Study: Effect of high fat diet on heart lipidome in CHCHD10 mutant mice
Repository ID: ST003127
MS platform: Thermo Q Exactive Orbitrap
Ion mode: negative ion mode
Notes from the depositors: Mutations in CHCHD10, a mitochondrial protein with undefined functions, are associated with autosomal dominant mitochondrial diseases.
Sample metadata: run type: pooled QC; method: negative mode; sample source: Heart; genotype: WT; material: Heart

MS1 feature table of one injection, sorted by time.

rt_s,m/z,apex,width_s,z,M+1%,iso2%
1065,1542.025,4.0e5,6,1,81,-
1066,1538.061,5.4e5,11,1,79,-
1066,634.881,2.5e5,14,-,-,-
1068,872.452,5.2e5,8,1,84,-
1069,1540.112,8.4e5,8,1,56,42
1069,825.566,6.4e5,25,-,-,-
1069,772.433,5.5e5,6,-,-,-
1069,1566.123,5.5e5,6,-,-,-
1069,794.534,4.1e5,8,-,-,-
1071,848.582,9.1e5,8,1,52,-
1071,1558.114,3.8e5,11,-,-,-
1073,1575.119,5.1e5,11,-,-,-
1073,694.994,4.1e5,8,-,-,-
1073,824.548,3.0e5,10,-,-,-
1074,864.612,7.3e5,11,1,58,-
1075,794.570,5.6e5,9,-,-,-
1075,844.563,3.8e5,9,-,-,-
1075,783.519,2.5e5,19,-,-,-
1077,879.280,7.6e5,7,1,49,-
1077,879.709,6.3e5,6,-,-,-
1077,962.554,5.1e5,14,1,72,-
1077,877.928,4.9e5,7,-,-,-
1077,1574.114,4.8e5,11,-,-,-
1077,220.152,1.6e5,8,-,-,-
1078,879.480,7.3e5,11,-,-,-
1078,219.901,7.2e5,10,-,-,-
1078,930.561,4.7e5,14,1,58,-
1079,1008.550,5.1e5,13,1,62,-
1079,1266.984,2.9e5,12,-,-,-
1080,647.465,2.5e5,16,-,-,-
1080,832.512,5.5e5,8,1,41,-
1080,219.527,2.3e5,10,-,-,-
1082,764.596,2.6e5,9,-,-,-
1082,1585.130,2.2e5,8,-,-,-
1082,878.907,2.8e5,5,-,-,-
1082,824.581,2.6e5,11,-,-,-
1084,879.300,2.2e5,5,-,-,-
1084,692.000,4.7e5,14,-,-,-
1084,694.994,3.8e5,17,-,-,-
1084,1539.063,2.5e5,6,-,-,-
1084,840.516,2.3e5,8,-,-,-
1086,814.501,2.2e5,10,-,-,-
1086,1501.101,2.0e5,6,1,112,-
1087,858.527,8.1e5,10,1,70,22
1087,699.496,3.7e5,10,-,-,-
1087,1433.072,3.0e5,6,-,-,-
1087,853.535,1.4e5,7,-,-,-
1089,1514.054,7.7e5,6,1,79,54
1089,850.597,2.8e5,6,-,-,-
1089,339.199,2.4e5,13,-,-,-
1089,231.931,2.3e5,6,-,-,-
1089,1366.976,2.2e5,26,-,-,-
1089,672.498,1.6e5,12,-,-,-
1089,303.232,8.3e4,15,-,-,-
1090,723.583,3.8e5,6,-,-,-
1090,1470.032,3.3e5,8,-,-,-
1090,785.509,3.0e5,6,-,-,-
1090,822.438,2.3e5,6,-,-,-
1090,1295.821,2.0e5,6,-,-,-
1090,728.524,2.0e5,10,-,-,-
1091,866.590,7.3e5,8,1,57,-
1091,862.597,7.0e5,16,1,43,-
1091,1524.093,3.8e5,8,1,75,59
1091,906.622,3.6e5,12,-,-,-
1091,1572.122,3.6e5,6,-,-,-
1091,833.570,3.6e5,17,-,-,-
1091,1237.777,3.0e5,6,-,-,-
1091,806.478,2.2e5,11,1,33,-
1093,934.647,5.0e5,8,-,-,-
1093,1497.050,3.5e5,10,-,-,-
1093,1506.090,3.2e5,11,1,106,-
1093,1279.824,3.0e5,8,1,69,-
1095,928.592,7.6e5,11,1,48,-
1095,842.594,5.4e5,8,-,-,-
1095,862.558,4.4e5,15,-,-,-
1095,700.500,2.4e5,9,-,-,-
1096,1479.127,7.4e5,8,-,-,-
1096,843.589,6.1e5,8,-,-,-
1096,201.397,3.1e5,12,-,-,-
1098,1534.113,9.3e5,12,-,-,-
1098,1253.051,8.1e5,8,1,104,-
1098,201.146,7.8e5,10,-,-,-
1098,1221.783,6.9e5,9,1,72,-
1098,281.248,9.5e4,14,-,-,-
1099,1532.107,6.9e5,10,1,76,-
1099,765.567,4.1e5,10,1,52,-
1101,1584.133,7.8e5,7,-,-,-
1101,553.494,7.1e5,10,1,52,-
1101,701.512,3.7e5,10,-,-,-
1101,207.257,2.6e5,6,-,-,-
1102,938.552,4.8e5,6,-,-,-
1102,864.611,4.3e5,10,-,-,-
1103,568.494,8.0e5,7,-,-,-
1103,213.901,6.3e5,10,-,-,-
1103,777.553,4.2e5,10,-,-,-
1105,906.561,3.7e5,7,-,-,-
1106,1165.989,4.3e5,25,-,-,-
1106,897.597,2.9e5,10,-,-,-
1108,870.579,7.6e5,10,-,-,-
1108,872.584,7.2e5,9,-,-,-
1108,1521.137,5.1e5,6,1,125,-
1108,948.594,4.6e5,9,-,-,-
1111,1547.152,9.3e5,7,1,103,53
1111,890.467,8.0e5,9,1,74,-
1111,827.629,5.2e5,9,-,-,-
1111,874.501,4.7e5,9,-,-,-
1112,789.970,9.0e5,9,1,37,-
1112,1542.086,8.7e5,6,1,85,-
1112,853.535,7.5e5,11,-,-,-
1112,1540.071,6.6e5,7,-,-,-
1112,887.564,3.7e5,10,-,-,-
1114,1516.073,7.8e5,8,1,92,-
1114,1568.098,6.9e5,6,-,-,-
1117,865.578,4.0e5,15,-,-,-
1119,202.551,2.2e5,7,-,-,-
1120,829.959,6.3e5,9,1,54,-
1120,207.901,5.4e5,9,-,-,-
1120,831.489,5.1e5,9,-,-,-
1120,1575.140,5.1e5,9,-,-,-
1120,1511.124,3.3e5,8,-,-,-
1120,207.776,1.4e5,9,-,-,-
1121,831.661,9.5e5,9,-,-,-
1121,1590.166,7.3e5,14,1,94,54
1121,831.227,5.4e5,14,-,-,-
1121,737.533,4.4e5,8,-,-,-
1121,914.555,4.2e5,9,-,-,-
1121,1454.870,2.8e5,8,-,-,-
1123,906.587,7.6e5,11,1,66,-
1123,1561.138,5.7e5,14,-,-,-
1124,814.559,9.4e5,15,1,54,-
1124,700.528,5.9e5,9,-,-,-
1124,1541.076,5.1e5,11,-,-,-
1124,1277.811,4.5e5,6,1,67,-
1126,778.535,8.2e5,6,-,-,-
1126,800.559,4.3e5,9,-,-,-
1126,868.605,3.8e5,14,1,78,-
1128,762.545,7.5e5,11,-,-,-
1128,816.517,6.9e5,9,1,59,-
1128,840.573,5.7e5,9,-,-,-
1128,920.600,4.8e5,6,-,-,-
1128,786.545,2.8e5,8,-,-,-
1129,1502.117,4.8e5,8,1,84,-
1129,853.647,3.5e5,9,-,-,-
1129,339.199,2.7e5,9,-,-,-
1129,754.542,2.7e5,8,-,-,-
1131,1542.087,7.1e5,9,1,88,51
1131,1183.722,5.6e5,9,-,-,-
1132,1526.115,5.6e5,15,1,104,72
1134,836.533,9.2e5,15,-,-,-
1134,1557.071,9.1e5,11,-,-,-
1134,303.232,3.9e5,6,-,-,-
1134,1493.076,3.0e5,7,-,-,-
1135,948.593,5.9e5,17,-,-,-
1135,216.212,2.2e5,12,-,-,-
1135,220.155,1.4e5,12,-,-,-
1137,870.576,8.5e5,11,-,-,-
1137,850.501,5.1e5,14,-,-,-
1137,1556.064,9.2e5,11,-,-,-
1137,767.082,8.9e5,11,1,53,-
1137,1238.804,6.6e5,8,-,-,-
1137,866.465,5.9e5,14,-,-,-
1137,896.497,5.1e5,17,-,-,-
1137,953.621,3.3e5,14,-,-,-
1137,216.217,3.1e5,12,-,-,-
1137,215.468,1.5e5,12,-,-,-
1137,215.464,1.2e5,6,-,-,-
1139,762.542,8.1e5,11,1,62,-
1139,864.515,4.3e5,15,1,41,-
1139,283.264,1.7e5,15,-,-,-
1140,796.579,6.4e5,9,-,-,-
1140,846.576,6.0e5,11,-,-,-
1140,834.602,4.9e5,10,-,-,-
1140,1540.128,4.5e5,9,1,125,-
1140,872.576,4.5e5,14,-,-,-
1140,897.596,4.1e5,17,-,-,-
1140,949.600,3.3e5,17,-,-,-
1141,772.593,4.6e5,8,-,-,-
1141,860.542,4.1e5,9,-,-,-
1144,873.599,5.4e5,8,-,-,-
1144,847.579,4.1e5,12,1,86,-
1144,821.639,3.1e5,8,-,-,-
1144,773.530,1.7e5,6,-,-,-
1146,1555.146,8.4e5,9,-,-,-
1146,898.579,3.8e5,5,-,-,-
1146,1584.934,2.7e5,6,-,-,-
1147,894.622,4.5e5,6,-,-,-
1147,1466.972,1.7e5,9,-,-,-
1147,864.577,1.3e5,6,-,-,-
1149,1540.072,4.6e5,9,-,-,-
1149,873.670,4.3e5,11,-,-,-
1151,1529.128,4.9e5,6,-,-,-
1151,576.543,2.6e5,8,-,-,-
1152,650.498,8.3e5,12,1,41,-
1152,1586.153,7.3e5,11,1,76,46
1152,696.488,5.1e5,9,1,72,-
1152,840.574,4.0e5,20,-,-,-
1152,1559.925,3.1e5,12,-,-,-
1152,1584.131,2.9e5,11,1,147,-
1152,327.233,2.7e5,9,-,-,-
1154,1566.089,7.7e5,14,1,99,-
1154,874.472,7.0e5,12,1,52,-
1154,775.118,6.5e5,11,3,91,-
1154,1560.136,5.8e5,11,1,103,53
1154,712.527,5.0e5,12,1,57,-
1154,776.122,3.2e5,9,-,-,-
1154,1541.071,3.0e5,11,-,-,-
1154,210.388,1.7e5,9,-,-,-
1154,210.383,1.5e5,9,-,-,-
1154,473.283,1.5e5,20,-,-,-
1154,209.680,1.0e5,8,-,-,-
1155,837.538,9.0e5,12,1,49,-
1155,1573.080,4.3e5,9,-,-,-
1157,866.588,4.8e5,19,1,42,-
1157,818.531,4.6e5,14,-,-,-
1157,904.504,3.6e5,12,-,-,-
1157,961.478,2.6e5,9,-,-,-
1157,961.627,2.4e5,12,-,-,-
1158,859.517,3.5e5,9,-,-,-
1158,676.514,2.6e5,6,-,-,-
1160,747.515,3.3e5,5,-,-,-
1160,1338.072,3.1e5,6,1,76,-
1160,772.528,3.1e5,10,-,-,-
1161,598.498,9.0e5,9,-,-,-
1161,872.593,8.1e5,8,1,43,35
1161,822.601,5.1e5,11,-,-,-
1161,899.612,4.7e5,9,1,65,-
1161,231.931,3.6e5,25,-,-,-
1161,865.579,2.6e5,14,-,-,-
1161,220.658,9.0e4,6,-,-,-
1163,1265.809,4.2e5,12,-,-,-
1163,562.519,3.4e5,9,1,42,-
1163,810.602,2.6e5,19,-,-,-
1164,1173.288,4.4e5,9,1,106,-
1164,1578.145,2.8e5,12,1,142,-
1166,855.551,6.6e5,12,1,52,-
1166,1536.098,5.6e5,12,1,74,54
1166,1584.097,3.1e5,9,1,116,-
1166,848.618,1.8e5,7,-,-,-
1167,762.544,9.3e5,9,1,56,-
1167,876.518,3.8e5,9,1,84,-
1167,892.481,3.2e5,9,1,75,-
1167,701.510,2.6e5,6,-,-,-
1167,979.640,2.2e5,9,-,-,-
1167,249.978,9.0e4,15,-,-,-
1167,329.248,8.2e4,7,-,-,-
1169,1547.118,4.3e5,12,1,45,-
1169,756.553,4.3e5,13,1,72,-
1169,922.513,3.7e5,12,1,62,-
1169,1281.842,3.0e5,9,1,90,-
1169,890.532,2.9e5,12,-,-,-
1169,838.558,1.8e5,13,-,-,-
1170,836.544,6.4e5,9,-,-,-
1170,891.597,4.8e5,10,1,69,-
1170,910.646,1.5e5,9,-,-,-
1170,755.566,1.5e5,12,-,-,-
1172,864.611,9.2e5,9,1,63,-
1172,730.539,5.7e5,12,1,61,-
1172,664.309,1.7e5,7,-,-,-
1172,690.004,1.6e5,22,-,-,-
1173,221.154,1.1e5,16,-,-,-
1173,296.688,1.1e5,15,-,-,-
1174,736.571,6.2e5,9,1,44,-
1174,1580.161,4.7e5,18,1,96,-
1174,1526.093,4.0e5,9,1,116,-
1174,803.580,3.4e5,7,-,-,-
1174,1494.088,2.2e5,7,-,-,-
1174,703.538,2.1e5,9,-,-,-
1174,296.437,1.6e5,7,-,-,-
1176,844.545,7.7e5,16,1,53,-
1176,813.539,6.0e5,7,-,-,-
1176,746.549,6.0e5,6,1,49,-
1176,894.623,3.6e5,10,1,66,-
1176,850.468,3.5e5,6,-,-,-
1176,1519.093,3.4e5,9,1,125,104
1176,986.671,3.4e5,9,2,90,-
1176,1453.081,3.3e5,6,-,-,-
1176,750.006,2.6e5,9,-,-,-
1177,1554.138,6.2e5,15,1,86,82
1177,874.577,4.6e5,9,-,-,-
1177,870.620,2.5e5,9,-,-,-
1177,798.560,1.8e5,11,-,-,-
1177,1379.973,1.8e5,8,-,-,-
1179,1488.136,4.0e5,8,1,81,-
1179,1381.855,3.6e5,12,1,74,-
1179,303.233,9.6e4,18,-,-,-
1180,208.405,2.9e5,9,-,-,-
1182,1509.172,7.1e5,7,1,77,-
1182,208.154,6.9e5,12,-,-,-
1182,1535.188,4.8e5,9,1,58,-
1182,1563.154,3.7e5,13,-,-,-
1182,916.571,3.3e5,12,-,-,-
1182,1380.472,2.9e5,8,2,99,-
1182,208.280,8.9e4,9,-,-,-
1183,1355.841,5.9e5,10,1,76,-
1183,962.567,3.1e5,7,-,-,-
1183,884.576,2.5e5,6,-,-,-
1185,793.599,8.0e5,10,-,-,-
1185,1562.257,4.7e5,7,1,108,54
1185,601.515,1.9e5,7,-,-,-
1185,200.910,9.7e4,7,-,-,-
1186,820.619,7.8e5,15,1,48,-
1186,1166.990,1.5e5,9,-,-,-
1186,1534.180,1.4e5,9,-,-,-
1188,816.577,9.0e5,18,1,52,-
1188,1553.199,5.5e5,9,1,77,37
1188,923.646,2.5e5,16,1,72,-
1188,1547.119,1.5e5,12,1,100,-
1188,838.596,8.3e4,32,-,-,-
1189,848.596,5.3e5,14,-,-,-
1189,1514.151,5.0e5,11,1,118,51
1189,798.600,4.2e5,9,-,-,-
1189,1590.150,3.2e5,10,-,-,-
1189,1485.175,2.5e5,9,1,102,74
1189,1579.211,2.1e5,7,-,-,-
1189,845.633,1.5e5,12,-,-,-
1189,764.524,1.2e5,15,-,-,-
1191,1511.189,2.9e5,9,1,105,43
1191,1261.764,2.8e5,17,1,84,-
1191,1537.201,2.5e5,15,1,78,-
1191,857.565,1.4e5,9,-,-,-
1191,1571.123,1.3e5,10,-,-,-
1192,875.613,6.5e5,13,1,54,-
1192,1522.120,5.5e5,9,1,86,-
1192,1237.761,5.2e5,55,-,-,-
1192,866.591,5.1e5,12,1,51,-
1192,769.619,3.4e5,10,-,-,-
1192,1454.095,3.1e5,7,1,103,56
1192,1507.128,1.5e5,7,-,-,-
1192,837.543,1.4e5,18,-,-,-
1192,664.514,1.3e5,6,-,-,-
1192,847.565,1.3e5,15,-,-,-
1192,872.654,1.1e5,15,-,-,-
1192,1521.106,1.1e5,10,-,-,-
1192,1575.153,1.1e5,6,-,-,-
1192,856.552,8.3e4,7,-,-,-
1194,613.516,7.5e5,12,1,52,11
1194,897.633,6.0e5,14,1,41,-
1194,586.497,3.3e5,10,1,53,39
1194,842.629,2.7e5,9,-,-,-
1194,819.615,2.5e5,13,-,-,-
1194,535.520,2.0e5,10,1,22,-
1194,1263.073,2.0e5,7,1,108,-
1194,811.525,1.8e5,10,-,-,-
1194,843.536,1.6e5,29,-,-,-
1194,1494.088,1.2e5,6,-,-,-
1194,1502.092,1.0e5,10,-,-,-
1194,847.696,9.5e4,6,-,-,-
1195,1279.825,6.7e5,9,1,80,30
1195,866.628,5.9e5,19,1,59,-
1195,890.629,2.2e5,7,1,67,-
1195,869.646,1.6e5,9,-,-,-
1195,1233.733,1.3e5,17,1,109,-
1195,942.584,1.1e5,7,-,-,-
1195,309.171,9.7e4,12,-,-,-
1195,681.527,8.6e4,6,-,-,-
1197,628.552,6.0e5,12,1,39,11
1197,860.544,3.1e5,21,-,-,-
1197,896.639,3.1e5,9,-,-,-
1197,868.604,2.5e5,17,-,-,-
1197,618.524,1.5e5,9,1,21,-
1197,1207.716,1.4e5,12,1,83,-
1197,810.529,1.3e5,31,-,-,-
1197,914.627,1.1e5,6,-,-,-
1197,816.616,9.1e4,8,-,-,-
1197,994.598,8.4e4,7,-,-,-
1198,722.550,4.6e5,9,1,40,-
1198,645.542,3.5e5,12,1,38,-
1198,842.533,3.3e5,24,-,-,-
1198,870.564,1.3e5,6,-,-,-
1198,271.046,8.7e4,34,-,-,-
1200,825.605,5.7e5,9,1,64,18
1200,917.582,1.3e5,17,-,-,-
1200,808.575,1.3e5,5,-,-,-
1200,934.618,1.2e5,8,-,-,-
1200,906.629,1.0e5,12,-,-,-
1201,806.568,7.3e5,8,-,-,-
1201,861.540,5.0e5,9,-,-,-
1201,835.531,2.3e5,36,-,-,-
1201,1504.110,1.7e5,9,1,88,-
1201,1570.120,1.4e5,12,-,-,-
1201,876.485,1.1e5,8,-,-,-
1201,1200.796,9.3e4,6,-,-,-
1201,963.494,9.1e4,9,1,73,-
1203,622.542,7.9e5,9,1,40,12
1203,1554.125,4.7e5,9,1,94,51
1203,839.558,4.2e5,11,1,53,-
1203,639.532,3.6e5,12,1,47,-
1203,918.660,3.5e5,11,1,57,-
1203,912.536,2.5e5,9,1,60,-
1203,715.576,1.9e5,9,1,36,-
1203,906.516,1.6e5,8,1,81,-
1203,777.638,1.4e5,9,-,-,-
1203,1552.108,1.3e5,6,1,64,-
1203,1561.203,1.3e5,9,1,87,-
1203,1528.108,1.1e5,9,1,124,-
1203,963.643,1.0e5,6,-,-,-
1203,1264.299,9.0e4,8,1,106,86
1203,1576.105,8.4e4,6,-,-,-
1204,1238.767,2.8e5,47,-,-,-
1204,1248.310,2.8e5,9,1,106,71
